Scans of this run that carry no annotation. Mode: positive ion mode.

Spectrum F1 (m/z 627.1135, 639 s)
624.038 100
625.039 14
623.035 12
232.117 12
621.427 11
447.300 11
563.382 9
174.073 9
203.096 7
467.310 7

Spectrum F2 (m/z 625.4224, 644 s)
622.032 100
623.035 24
540.008 10
477.992 4
558.019 4

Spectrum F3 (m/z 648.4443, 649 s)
648.444 100
337.107 28
338.112 5
621.417 4
505.341 2
117.089 2
496.840 2
438.289 2
467.816 2
203.092 2

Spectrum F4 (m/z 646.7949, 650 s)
337.107 100
447.294 29
563.368 24
203.096 23
467.314 23
389.254 21
621.434 20
438.289 19
505.340 18
380.251 18

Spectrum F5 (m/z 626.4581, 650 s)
623.035 100
624.039 25
541.011 10
559.018 4
478.995 3
117.092 3

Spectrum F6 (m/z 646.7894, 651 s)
337.107 100
389.253 43
505.337 39
438.288 38
447.297 37
203.095 34
409.275 32
621.422 31
261.135 29
563.377 27

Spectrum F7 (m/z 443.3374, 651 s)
443.335 100
399.239 5
441.299 5

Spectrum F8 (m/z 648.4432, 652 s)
648.445 100
337.108 10
409.269 3
389.257 3
438.289 3
447.299 3
117.092 2
380.249 2
563.382 2
467.313 2

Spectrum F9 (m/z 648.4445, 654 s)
648.443 100
337.107 7
447.295 4
389.254 3
409.267 3
621.420 2
505.339 2
467.310 2
563.375 2
380.249 2

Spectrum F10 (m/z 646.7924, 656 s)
337.107 100
447.297 88
438.287 68
389.255 67
467.311 61
621.417 57
409.273 56
380.250 52
563.383 44
505.343 43

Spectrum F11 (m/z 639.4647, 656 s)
467.312 100
438.291 85
447.293 78
409.272 63
496.333 54
380.249 53
117.092 46
505.338 45
389.256 43
380.750 42

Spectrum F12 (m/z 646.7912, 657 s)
337.106 100
389.251 83
203.095 72
438.288 67
409.272 63
505.337 58
447.293 56
621.424 54
117.091 52
563.377 47

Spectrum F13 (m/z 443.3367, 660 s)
443.340 100
441.317 9
399.238 6
341.204 5

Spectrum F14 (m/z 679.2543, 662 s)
365.138 100
337.108 45
366.144 20
677.416 11
367.145 7
288.882 6
338.112 6
270.873 5
290.881 4

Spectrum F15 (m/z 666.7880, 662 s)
666.785 100
380.251 15
409.774 13
621.430 12
175.133 11
496.336 9
313.207 9
438.290 8
350.217 8
664.470 7

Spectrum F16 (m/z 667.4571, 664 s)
667.455 100
409.272 6
563.383 6
380.251 5
389.257 4
438.288 4
447.293 4
496.329 4
505.339 4
467.309 3

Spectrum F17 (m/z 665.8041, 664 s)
447.297 100
563.378 87
438.288 75
409.266 69
389.250 66
621.415 64
203.094 63
117.092 62
174.076 60
505.337 57

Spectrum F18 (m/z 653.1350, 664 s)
337.106 100
338.108 19
117.092 12
87.046 11
166.127 11
447.292 10
563.377 10
108.086 9
157.122 8
115.075 8

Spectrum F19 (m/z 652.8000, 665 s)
337.107 100
338.111 22
117.091 17
447.301 15
505.334 14
108.086 13
115.075 11
175.132 10
649.448 10
233.175 9

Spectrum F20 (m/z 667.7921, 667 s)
667.791 100
467.311 4
409.268 4
438.286 3
621.424 3
380.249 3
496.333 3
389.259 3
563.382 3
447.299 3

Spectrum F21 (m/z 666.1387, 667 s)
438.293 100
380.248 67
505.339 65
389.253 65
447.294 58
117.090 55
621.423 53
496.833 46
409.273 46
467.308 46

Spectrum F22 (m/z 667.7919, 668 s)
667.791 100
447.297 4
467.311 4
438.290 3
389.253 3
505.339 3
621.415 2
117.092 2
563.378 2
409.268 2

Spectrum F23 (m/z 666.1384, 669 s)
447.294 100
438.294 98
389.258 87
467.314 71
496.834 70
496.329 68
563.383 67
409.272 67
505.337 66
621.419 63

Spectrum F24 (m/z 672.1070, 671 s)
668.461 100
668.794 66
669.135 27
668.129 19
286.884 11
249.065 10
365.150 7
563.382 6
621.422 6
261.134 6

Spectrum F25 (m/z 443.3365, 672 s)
443.337 100
441.321 10
315.107 5

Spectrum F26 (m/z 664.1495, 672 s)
409.269 100
447.293 97
438.292 96
389.254 88
496.332 81
380.248 73
467.309 67
621.425 64
438.793 63
505.333 60

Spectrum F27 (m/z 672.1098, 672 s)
668.459 100
668.794 72
669.132 29
668.125 22
286.889 9
621.433 8
307.108 8
563.379 8
669.458 8
672.112 8

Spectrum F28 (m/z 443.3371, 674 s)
443.335 100
399.246 8
352.676 6
389.170 6
441.338 6
333.106 5
315.095 5
441.315 5

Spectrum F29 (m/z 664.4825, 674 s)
447.296 100
438.293 97
409.269 90
467.308 72
505.339 66
117.092 59
389.254 57
380.246 53
621.426 50
467.815 47

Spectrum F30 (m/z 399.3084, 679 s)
399.312 100
397.291 14
116.974 10
133.976 8
100.092 7
353.185 6

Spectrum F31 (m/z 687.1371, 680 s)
687.139 100
467.307 5
438.288 5
505.337 5
117.092 4
679.464 4
409.266 4
337.104 3
467.814 3
313.200 3

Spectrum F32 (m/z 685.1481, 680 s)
438.288 100
467.317 100
447.289 97
380.249 94
337.103 78
438.794 75
389.249 74
505.341 67
679.465 61
409.770 60

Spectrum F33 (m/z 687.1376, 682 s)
687.137 100
409.267 5
447.295 5
467.310 4
679.459 4
117.091 4
438.290 3
186.123 3
438.791 3
496.330 3

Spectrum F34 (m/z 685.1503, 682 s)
679.456 100
563.377 98
467.317 82
447.292 64
505.334 63
438.792 61
621.424 59
389.251 58
438.293 56
409.266 56

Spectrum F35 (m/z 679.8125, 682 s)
365.138 100
337.106 49
366.140 26
438.288 25
409.268 17
496.335 15
117.091 14
338.113 12
447.297 11
467.309 11

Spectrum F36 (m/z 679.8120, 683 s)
365.137 100
337.108 49
366.141 28
467.311 26
380.247 20
438.294 19
117.093 17
409.271 17
496.336 17
438.792 16

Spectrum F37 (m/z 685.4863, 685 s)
389.249 100
409.269 94
467.312 91
679.459 80
496.334 78
505.340 77
438.289 74
447.293 63
525.354 60
621.421 59

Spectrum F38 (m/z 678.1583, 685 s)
365.138 100
337.107 50
438.291 31
409.269 28
525.353 23
380.248 22
447.295 22
366.142 21
467.314 20
389.250 19

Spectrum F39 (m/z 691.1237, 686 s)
687.473 100
687.805 70
688.140 37
687.140 14
688.474 13
679.458 3

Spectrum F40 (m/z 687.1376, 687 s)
687.138 100
438.289 5
389.251 4
679.462 4
505.338 4
447.296 3
467.313 3
409.270 3
117.093 3
621.421 3

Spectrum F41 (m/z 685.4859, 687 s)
447.295 100
467.311 95
409.269 91
679.465 82
389.252 81
438.287 77
621.418 68
505.338 61
563.377 61
496.333 59

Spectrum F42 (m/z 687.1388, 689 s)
687.138 100
438.290 5
409.269 5
679.463 4
505.338 3
447.295 3
621.418 3
496.332 3
467.311 3
389.253 3

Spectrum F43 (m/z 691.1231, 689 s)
687.472 100
687.808 80
688.140 34
687.141 15
688.473 9
621.422 4
679.462 4
203.092 3
688.815 3

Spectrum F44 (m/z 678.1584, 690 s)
365.139 100
337.105 39
438.288 27
409.268 26
447.295 20
467.309 19
525.352 19
380.252 17
467.815 17
496.331 16

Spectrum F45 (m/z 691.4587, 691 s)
687.805 100
688.142 66
688.474 32
687.473 16
688.798 11
621.430 9
365.141 8
174.073 8
209.034 6
599.308 6

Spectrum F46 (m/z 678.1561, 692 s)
365.139 100
337.107 52
467.312 33
380.245 30
438.292 29
496.329 29
409.268 23
447.295 22
525.350 20
117.093 19

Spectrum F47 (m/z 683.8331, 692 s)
438.291 100
409.265 96
389.253 80
447.292 78
467.312 77
496.334 73
679.467 69
505.339 68
621.421 66
380.250 62

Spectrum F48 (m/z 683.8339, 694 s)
438.291 100
496.333 89
389.253 83
679.464 77
447.294 75
409.268 75
467.311 69
505.335 64
380.246 64
621.421 61

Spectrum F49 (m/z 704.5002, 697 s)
365.138 100
175.133 12
467.312 11
409.278 10
447.295 10
505.329 10
679.454 10
366.156 9
186.126 9
438.293 9

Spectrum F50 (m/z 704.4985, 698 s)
365.138 100
366.141 26
496.835 15
380.245 13
117.091 12
467.313 11
409.272 10
438.292 10
409.767 9
447.297 9

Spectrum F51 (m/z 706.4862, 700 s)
706.484 100
365.137 32
366.140 7
409.269 7
438.291 6
496.327 5
409.771 5
679.459 4
621.430 4
467.808 4

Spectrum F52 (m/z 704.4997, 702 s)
365.137 100
447.293 40
438.291 34
496.339 29
679.462 27
621.421 26
380.248 26
467.309 25
175.133 24
505.334 21

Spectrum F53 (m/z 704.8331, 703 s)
365.138 100
380.245 30
438.286 30
447.298 27
679.464 24
563.378 23
409.270 21
389.252 21
505.335 21
496.324 21

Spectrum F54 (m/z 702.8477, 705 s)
409.268 100
365.136 85
467.313 84
621.421 83
447.295 81
438.292 79
525.351 66
679.469 65
380.247 65
496.335 62

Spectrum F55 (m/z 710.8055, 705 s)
707.152 100
707.488 46
365.138 39
706.819 27
366.139 17
707.823 14
706.482 8
708.156 7
621.426 5
679.456 5

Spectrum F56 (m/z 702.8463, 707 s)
438.287 100
409.267 100
365.138 94
496.329 93
467.309 91
447.297 73
380.246 72
496.836 64
525.352 62
467.812 60

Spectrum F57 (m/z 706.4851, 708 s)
706.484 100
365.137 8
467.309 5
409.267 4
438.289 4
563.378 3
447.298 3
505.335 3
621.420 3
496.329 3

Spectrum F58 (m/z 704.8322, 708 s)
365.138 100
467.311 77
438.290 56
409.269 52
389.254 52
447.296 46
380.247 45
496.328 44
679.464 44
525.357 38

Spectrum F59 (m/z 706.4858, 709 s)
706.485 100
365.138 7
438.291 5
467.310 4
409.270 4
447.294 4
525.352 4
496.330 3
679.461 3
409.769 3

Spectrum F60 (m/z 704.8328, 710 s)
365.138 100
438.289 72
467.312 56
505.334 55
496.333 50
621.421 49
447.295 48
409.269 47
679.461 46
563.377 39

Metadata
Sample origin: Homo sapiens
Acquired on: maXis
Study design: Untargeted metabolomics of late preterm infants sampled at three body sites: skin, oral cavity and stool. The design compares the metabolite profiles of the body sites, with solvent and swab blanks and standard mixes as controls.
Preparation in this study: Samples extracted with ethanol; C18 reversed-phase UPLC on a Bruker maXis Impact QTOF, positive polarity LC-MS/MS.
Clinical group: healthy late preterm infant
Material: skin swab
Method: C18 RP-UPLC maXis Impact positive mode
Keywords: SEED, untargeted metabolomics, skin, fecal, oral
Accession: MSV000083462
